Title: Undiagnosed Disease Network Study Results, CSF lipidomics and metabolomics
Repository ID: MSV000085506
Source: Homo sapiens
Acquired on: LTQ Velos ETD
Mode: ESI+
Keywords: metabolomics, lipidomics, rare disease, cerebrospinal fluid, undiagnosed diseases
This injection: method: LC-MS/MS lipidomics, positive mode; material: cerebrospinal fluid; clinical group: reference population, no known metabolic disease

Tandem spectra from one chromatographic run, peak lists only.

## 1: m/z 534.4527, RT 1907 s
strong (>30%): 186.1182 256.3195 449.1844 453.3285 474.1379 475.1906 476.4014 477.2874 516.3392 517.3513 526.0756
medium (5-30%): 449.9871 490.5535 498.2023

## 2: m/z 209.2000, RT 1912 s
strong (>30%): 139.1016 149.0289 167.0209 191.0509
medium (5-30%): 153.0901
weak (<5%): 69.0697 83.1026 121.0387 151.1176 163.1384 173.0767 189.9809

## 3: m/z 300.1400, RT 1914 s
strong (>30%): 226.0564 245.1545 283.2627
medium (5-30%): 111.0303 177.1788 212.2585 215.0402 241.1636 242.1998 255.0419 261.1097 264.0690 269.0826 289.7342

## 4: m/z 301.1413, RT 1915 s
strong (>30%): 301.1458
weak (<5%): 245.0778

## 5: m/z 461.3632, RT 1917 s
strong (>30%): 85.0822 99.0935 141.0580 155.0983 289.0536 303.1092 307.1706
medium (5-30%): 83.1140 113.0538 149.0166 321.1458 401.1095 403.2024 443.3796

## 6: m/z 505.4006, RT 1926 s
strong (>30%): 419.9515 421.0818 445.1426 446.1579 447.1694 448.0670 487.3721 488.2104 496.7311 497.4082
medium (5-30%): 253.0380 385.2531 437.0685 449.1320

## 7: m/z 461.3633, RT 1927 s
strong (>30%): 85.0931 99.0652 141.0856 155.1076 289.1019 303.0787 307.1393 321.1609
medium (5-30%): 83.0897 113.0693 148.9603 401.1644 403.0548 443.2623

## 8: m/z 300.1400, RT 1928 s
strong (>30%): 195.1581 240.2189 242.0674 245.1493 272.1534 282.2136 283.2927
medium (5-30%): 114.1558 212.0629 221.2454 224.2050 225.1536 226.1884 259.9145

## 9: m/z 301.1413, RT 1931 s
strong (>30%): 265.2838

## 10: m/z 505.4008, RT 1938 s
strong (>30%): 445.2315 447.2525 487.4074 488.2229 497.0445
medium (5-30%): 329.2650 375.1153 387.0732 389.1217 417.4014 423.1620 461.2887 464.1229 469.2820

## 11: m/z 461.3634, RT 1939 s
strong (>30%): 99.0851 141.1148 155.1180 289.1194 303.1866 307.1924
medium (5-30%): 149.0837 321.1650 401.3020 403.1208 443.3400
weak (<5%): 167.1222 301.0716 444.2561

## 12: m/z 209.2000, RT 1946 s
strong (>30%): 139.1192 149.0210 167.0300 182.1951 191.1154
medium (5-30%): 153.1797 190.1475
weak (<5%): 151.1984 152.1951 173.1391 181.2109

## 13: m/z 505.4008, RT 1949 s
strong (>30%): 447.2034 487.3646 496.8477 505.3970
medium (5-30%): 353.2764 420.3772 420.9994 430.9132 443.4689 445.2372 446.3805 448.0818 488.2041 497.5158

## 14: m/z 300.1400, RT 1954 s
strong (>30%): 112.0960 210.0969 212.9478 245.2030 283.1996
medium (5-30%): 178.0982 199.1252 200.0894 228.2150 240.2595 241.2019 258.1677

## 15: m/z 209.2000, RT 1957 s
strong (>30%): 139.0890 149.0363 167.0655 182.2060 191.0385
medium (5-30%): 163.1475
weak (<5%): 137.0941 140.0897 151.1575 166.0815 168.0723 181.0568 192.2448

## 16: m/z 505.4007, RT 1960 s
strong (>30%): 445.2375 447.2660 469.3654 487.4417 488.3528 497.0587
medium (5-30%): 253.1736 387.1805 389.0307 402.8053 411.2940 419.9694 421.0719 446.1447

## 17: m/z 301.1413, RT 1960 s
strong (>30%): 301.1456
weak (<5%): 106.0656 245.0845

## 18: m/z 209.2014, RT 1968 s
strong (>30%): 139.1033 149.0206 167.0349 191.0499
medium (5-30%): 209.2049
weak (<5%): 165.1485 173.0215 192.2238

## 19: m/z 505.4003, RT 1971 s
strong (>30%): 390.0309 417.3504 421.0248 423.0872 445.1097 445.9500 447.1139 448.1512 469.3618 487.4168 488.2778 496.9332
medium (5-30%): 252.9903 463.2677

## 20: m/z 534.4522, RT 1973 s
strong (>30%): 186.0653 256.2957 448.9567 449.9006 474.4525 475.3396 476.3068 516.4655 517.3236
medium (5-30%): 420.9289 453.0565 466.9753 477.1932 490.2492

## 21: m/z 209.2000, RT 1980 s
strong (>30%): 139.1041 148.9987 166.9505 191.0455
medium (5-30%): 100.1129 152.1948 153.1996
weak (<5%): 121.1296

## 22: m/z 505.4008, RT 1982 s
strong (>30%): 420.0605 421.1846 445.1353 446.1129 447.0672 470.1328 487.4140 488.3523 496.9621
medium (5-30%): 409.0791 410.9212 459.3094 462.9821 473.1817

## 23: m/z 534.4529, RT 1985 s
strong (>30%): 186.0746 419.1270 448.9160 450.0589 473.8028 474.7475 476.2600 477.2183 516.3910 517.3671
medium (5-30%): 256.3045 417.1277 461.4110 498.0524

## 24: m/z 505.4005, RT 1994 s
strong (>30%): 445.0352 447.2855 487.2736 488.0751 496.6994
medium (5-30%): 329.2127 389.1153 404.1830 420.9426 446.6802 460.8689 463.2498 469.1024 497.4733

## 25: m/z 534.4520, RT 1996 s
strong (>30%): 449.0160 475.1456 476.3480 477.2674 516.6130 517.3504 525.4052
medium (5-30%): 186.0983 417.1723 449.9512 452.2187 453.2233 474.2133 499.1859

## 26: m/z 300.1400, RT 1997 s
strong (>30%): 122.8582 240.1757 245.1999 264.2941 265.0966 270.0226 282.2806 283.2276
medium (5-30%): 168.0160 179.9393 212.2581 236.1960 239.0871 271.8708

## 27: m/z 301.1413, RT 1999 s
strong (>30%): 301.1453
weak (<5%): 301.2030

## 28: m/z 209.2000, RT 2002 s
strong (>30%): 139.1325 149.0213 167.0616 182.1992 191.1401
medium (5-30%): 100.1206 153.1880
weak (<5%): 125.1462 168.1382 190.1857 192.2001

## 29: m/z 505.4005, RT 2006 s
strong (>30%): 444.9713 447.0549 487.3723 488.4449 496.9366
medium (5-30%): 253.0775 387.1490 388.9552 420.0190 420.9416 443.2681 445.8455 448.1687 489.4629

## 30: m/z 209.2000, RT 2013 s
strong (>30%): 139.0886 149.0550 167.0876 182.1595 191.0069
medium (5-30%): 100.1242 153.0685 166.1434
weak (<5%): 121.0443 138.1679 152.1368 168.1002

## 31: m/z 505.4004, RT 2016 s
strong (>30%): 253.0090 420.0918 420.9334 445.2080 447.2628 469.2831 487.2537 488.2825 496.8019
medium (5-30%): 387.2580 393.3481 424.1511 462.2563 463.1211

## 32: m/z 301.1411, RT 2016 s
strong (>30%): 255.0813

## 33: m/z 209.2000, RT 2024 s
strong (>30%): 139.1122 149.0338 167.1203 191.0779
medium (5-30%): 153.1469 166.1676
weak (<5%): 121.1316 163.1617 168.1091 173.1208 181.2353

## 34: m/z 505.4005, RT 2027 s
strong (>30%): 420.8067 445.0984 446.1320 447.2323 448.2216 487.4741 488.4286 497.2893
medium (5-30%): 387.2412 389.1298 443.3584 461.6996 463.2934 470.0955

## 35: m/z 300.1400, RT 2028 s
strong (>30%): 240.1367 245.0261 283.2305
medium (5-30%): 149.0657 171.0689 204.1073 218.9279 242.2961 254.2268 271.9121 282.1676

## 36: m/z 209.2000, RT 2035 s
strong (>30%): 139.0886 148.9622 166.9875 182.1709 191.0336
medium (5-30%): 100.1159 153.0832
weak (<5%): 121.1634 135.1213 152.1728 167.8901 173.1333 181.2353

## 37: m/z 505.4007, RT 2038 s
strong (>30%): 387.1753 420.9401 445.1530 447.2186 487.4177 488.3165 497.1048
medium (5-30%): 378.7363 390.1479 423.2514 446.0658 448.1469 463.4028 499.0537
